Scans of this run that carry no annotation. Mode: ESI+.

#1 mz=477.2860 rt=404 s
strong (>30%): 477.2838 475.3046
weak (<5%): 475.7837 452.1651 442.2914 436.9988 432.3152 432.2863 430.2491 425.1751 422.2956 421.4619 392.6932 392.2399 383.0804 361.2220 326.2770 318.1808 279.0844 260.0989 233.1113 225.1211 224.1399 204.7986 184.0714 167.0217 155.0350 139.0368

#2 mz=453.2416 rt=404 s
strong (>30%): 453.2394
medium (5-30%): 450.2884 436.3411 424.2663 421.2372 420.2209 403.7355 386.8791 361.8349 352.3996 350.1071 345.1248 303.2322 295.1726 290.1619 280.1192 279.2174 277.1598 254.1198 251.1658 200.1045 179.1376 178.1234 173.1379 171.0132 155.0648 150.0902 108.9936

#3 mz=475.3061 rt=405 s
strong (>30%): 475.3032
medium (5-30%): 473.3445 473.2855 365.1523
weak (<5%): 464.7332 460.3639 455.3506 442.2891 428.3361 424.0967 417.6877 363.1722 343.1794 325.2751 324.6555 323.1657 290.1043 270.2174 270.1291 249.1297 237.1388 219.0394 195.1201 194.0819 175.0677 155.0334 115.0714 111.0411

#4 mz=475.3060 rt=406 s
strong (>30%): 475.3027
medium (5-30%): 473.2923 325.2744
weak (<5%): 473.3625 472.7890 472.4905 454.9151 454.1090 441.2684 437.3688 428.1769 427.3029 424.1703 405.3322 397.2327 395.2592 381.2558 363.1720 348.8831 323.2594 301.1750 295.1896 285.2416 278.2041 219.1012 213.2733 189.1680 133.1135

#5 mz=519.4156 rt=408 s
strong (>30%): 519.4121
medium (5-30%): 517.2817 513.3269 498.9974 488.3647 487.3665 452.2488 393.2091 388.8141 368.3278 363.3270 362.2241 341.7353 316.2204 308.1938 283.1708 264.1884 247.1764 244.9447 223.0564 221.1175 221.0372 204.1011 189.0473 180.0679 149.0630 141.0521 121.8315

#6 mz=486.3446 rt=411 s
strong (>30%): 486.3382 470.3320 458.8619 454.2686 447.0381 445.7731 426.2587 426.0451 411.3150 388.3165 379.1761 361.2255 357.1878 352.6806 348.8756 344.2748 297.1963 277.2126 255.0086 237.1111 233.1951 232.0915 214.9300 213.1571 184.0929 174.0344 173.1090 140.0427

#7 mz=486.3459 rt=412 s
strong (>30%): 486.3395 484.3419 469.3200 454.2601 425.1867 419.1790 383.1549 353.1737 343.6988 311.1528 289.1827 227.0925 198.7807 176.9999 148.1147 135.0904
medium (5-30%): 441.1425 409.0539 357.1840 353.7274 342.0923 336.8023 231.1162 230.0697 189.0501 135.0418 133.9826 121.9854

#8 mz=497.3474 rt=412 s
strong (>30%): 497.3404 494.3037 369.2239
medium (5-30%): 495.5673 495.3323 495.2611 494.5622 444.3161 442.0792 433.2524 416.9025 382.2974 381.2028 377.1597 366.1583 323.2869 315.2165 311.6760 296.1678 269.1517 266.1146 254.0433 231.1737 226.9515 215.0873 180.0974 175.9901 115.1117

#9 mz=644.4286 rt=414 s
strong (>30%): 644.4250
medium (5-30%): 475.3116 431.3270 420.2888 419.2871
weak (<5%): 642.3951 642.2733 641.3897 628.3289 626.4097 617.5917 608.4823 599.2360 542.3662 541.3528 531.3079 476.3215 457.3049 438.7347 432.3253 421.2970 354.2143 340.1962 335.2632 325.1968 248.1287 121.1014 110.1307

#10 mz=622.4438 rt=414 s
strong (>30%): 324.2529
medium (5-30%): 620.3387 619.3474 605.4605 604.4305 562.2791 499.3225 489.3728 466.2138 444.1403 435.2863 426.2504 405.2119 405.1277 377.0750 366.1433 325.2623 296.2600 267.1512 265.1516 264.2330 232.1066 226.9577 224.1397 161.1038 161.0078 150.1291 148.1075

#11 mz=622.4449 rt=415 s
strong (>30%): 324.2543
medium (5-30%): 620.4604 620.4008 620.3641 620.3492 619.4384 619.3740 587.8781 564.8680 464.8531 418.8677 414.2380 361.2445 326.2508 325.2543 324.3215 319.1575 299.1936 296.9872 280.2190 278.2207 273.1790 264.2276 264.1385 189.1379 109.1072 109.0268 60.0634

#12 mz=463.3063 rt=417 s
strong (>30%): 463.3033
medium (5-30%): 163.1561
weak (<5%): 461.3549 461.2224 460.2571 433.3791 426.2302 422.1893 415.6771 394.1891 386.2844 363.1950 349.1695 331.1881 325.1505 275.2087 275.0074 271.0849 261.1332 260.9661 242.2774 239.8830 227.2338 186.0854 171.0627 155.1391 145.0961 144.0959

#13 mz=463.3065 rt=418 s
strong (>30%): 463.3028
medium (5-30%): 461.2809 460.2396 446.3529 443.3187 433.2048 422.2585 405.0829 399.3094 384.2415 380.2035 371.8269 369.0618 349.1804 344.1640 338.2502 322.2729 315.6761 315.2767 285.0460 244.2137 215.0875 207.8710 189.0065 163.1153 156.0723 127.0768 112.0560

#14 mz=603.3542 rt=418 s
strong (>30%): 603.3572 405.2619
medium (5-30%): 579.2736 573.2741 546.2994 545.3055 487.3867 470.1921 469.2132 467.8479 461.2526 451.7967 432.0046 424.3094 410.2865 406.2646 374.2053 322.2761 305.1348 301.1474 291.2065 285.2476 275.2118 262.1726 261.1523 165.0882 161.0962 129.0742

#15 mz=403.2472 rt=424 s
strong (>30%): 403.2471
medium (5-30%): 401.7030 401.2612 400.3855 400.3124 400.2646 390.2012 385.3112 364.3145 364.0829 355.1064 331.1012 330.2509 320.2890 306.2797 300.3021 295.2923 261.0946 243.1112 219.1631 214.9359 213.0410 204.0504 191.0006 187.0721 140.0451 131.0144 120.0680

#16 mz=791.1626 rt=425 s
strong (>30%): 791.1613
medium (5-30%): 788.4496 746.5280 674.6264 584.8458 560.8044 554.3158 486.2755 447.9402 424.8105 407.8606 406.2357 404.2560 404.0639 381.2098 375.2812 347.1761 323.1447 307.1478 304.1144 294.1961 293.1424 283.1315 227.1801 222.1932 203.0939 144.0698 111.0496

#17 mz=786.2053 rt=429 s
strong (>30%): 783.4271 770.1677 769.1731 716.3330 667.4091 613.4007 560.3370 535.2690 500.0877 430.9218 425.2147 416.8582 413.0764 408.1492 405.2600 385.1978 378.0417 370.3053 350.2744 302.1046 302.0737 230.0981 193.0547 179.0656 171.0625 163.1128 150.0316 112.0771

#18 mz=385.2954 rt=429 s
strong (>30%): 385.2928
medium (5-30%): 234.1330 221.1647 106.0510
weak (<5%): 382.7179 370.2976 369.2224 363.1302 347.1717 331.1734 328.8563 322.2325 309.1858 278.1078 271.1797 250.0034 205.0121 130.1593 121.0686

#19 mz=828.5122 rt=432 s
strong (>30%): 828.5082 426.2142 425.2162
medium (5-30%): 826.4921 826.4219 824.3820 821.9938 809.4286 784.6613 774.4279 745.3254 719.3129 712.4504 689.2246 651.4179 644.3860 585.7292 542.7897 534.8638 522.1062 515.3085 511.0083 454.2742 429.1350 365.1925 288.0842 265.9752 255.2119

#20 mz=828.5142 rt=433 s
strong (>30%): 828.5078
medium (5-30%): 709.4536 426.2152 425.2133
weak (<5%): 826.4736 825.4979 784.4797 767.5125 763.1392 740.7306 710.4607 704.3779 695.8597 687.8364 614.3734 535.3143 472.1785 465.2686 430.9145 411.2217 391.0735 386.2401 380.2341 276.2064 228.1521 226.9515 226.0501 197.1875

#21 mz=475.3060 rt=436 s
strong (>30%): 475.3030
medium (5-30%): 438.2630 408.2460 406.2576 405.2564 322.7000 314.1324 314.0866 295.7259 278.2001 276.9371 269.0991 264.0764 263.9116 249.9651 226.0738 215.1921 145.0382
weak (<5%): 452.1464 451.1277 439.3425 420.2524 401.2314 363.3304 295.6745 287.1219 204.1009 117.0711

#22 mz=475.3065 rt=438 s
strong (>30%): 475.3022
medium (5-30%): 473.3553 473.2878 443.2010 438.2134 416.7033 404.9992 404.2587 389.2224 381.0222 377.2640 369.7728 363.2322 354.3113 316.1886 302.1768 278.2170 216.0806 208.0630 189.0966 186.1014 176.0692 172.0031 165.0983 163.0085 156.1035 111.1205 111.0388

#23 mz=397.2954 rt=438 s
strong (>30%): 397.2904
medium (5-30%): 387.8418 378.2618 377.3413 364.8914 348.1768 347.1528 331.2274 330.2395 327.1407 324.6943 316.9073 286.3338 282.2774 278.1274 276.1564 271.1794 261.1746 240.8821 209.1408 199.0697 183.1086 176.0930 163.0694 160.0396 159.0593 154.1367 117.0713

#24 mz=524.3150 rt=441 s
strong (>30%): 524.3162 522.5968 492.2855
medium (5-30%): 521.3430 507.8604 495.2877 493.2841 484.9987 476.2716 467.3318 438.2599 437.2606 436.2581 423.8712 416.1030 374.6872 337.1862 303.2470 294.1035 293.1113 273.2448 268.0856 265.1814 235.1268 217.0091 200.1692 139.0742 129.0471

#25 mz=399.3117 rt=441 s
strong (>30%): 399.3093
medium (5-30%): 397.7604 397.3641 397.2936 393.2413 357.1490 324.1930 315.1674 298.3672 296.2161 286.1827 273.1658 272.1571 271.1536 262.1438 231.0802 227.0957 223.1222 213.0787 198.1838 188.0803 185.0851 183.1008 182.0710 175.0123 163.1840 148.0228 123.1155

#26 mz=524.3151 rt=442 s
strong (>30%): 524.3117
medium (5-30%): 522.5971 495.2792 494.2814 493.2897 492.2830 438.2581 436.2601
weak (<5%): 521.3967 506.3820 501.7438 444.2195 413.7192 401.2797 401.2518 399.2614 390.2713 385.2051 352.3029 348.9979 322.2753 284.0622 221.1742 194.1233 156.1456 153.0738 153.0221 144.0766

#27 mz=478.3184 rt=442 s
strong (>30%): 478.3141
medium (5-30%): 476.3033 476.2548 475.3056 473.2688 457.6900 450.8156 445.2644 438.2218 395.2162 394.9710 379.1563 352.1684 350.0209 349.2433 318.0525 268.2677 245.1192 236.0090 228.9493 190.9838 171.1121 163.1076 143.0847 135.0834 127.9958 127.1171 127.1014

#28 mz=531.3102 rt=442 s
strong (>30%): 531.3070 528.3488 506.3317 496.3349 495.3326 446.2307 430.7066 419.2692 392.3022 369.1112 322.1965 294.1747 285.0961 190.0609 155.0298 148.1170 146.0658
medium (5-30%): 516.4062 448.1747 408.2292 311.3213 278.2237 273.1391 243.1201 231.1041 183.0548 173.0957 133.9894

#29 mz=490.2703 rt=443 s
strong (>30%): 490.2697 488.2518
medium (5-30%): 488.5116 488.3611 476.3950 472.2261 454.3187 447.1516 408.2527 401.2677 392.3163 389.3323 368.6831 338.1730 314.3056 288.9236 279.2336 278.2066 258.1861 219.0979 194.1232 193.1292 189.1622 177.0889 176.1040 164.1104 157.0157 135.0811

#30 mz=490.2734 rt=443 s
strong (>30%): 490.2679
medium (5-30%): 488.4705 488.2538 487.3649 460.3802 454.2824 419.1849 365.1576 288.2259 281.0587 278.2370 278.2080 237.1467 217.0860 213.1714 211.0270 188.1101 185.0416 174.0290 149.0612 143.0473 121.0706
weak (<5%): 410.2729 364.2753 272.9518 133.0674 131.0506 112.0728

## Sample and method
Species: Cyanobacteria
Acquired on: maXis
Preparation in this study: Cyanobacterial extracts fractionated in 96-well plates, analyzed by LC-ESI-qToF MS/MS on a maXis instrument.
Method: LC-ESI-qToF MS/MS, maXis
Project: Cyanobacteria
MassIVE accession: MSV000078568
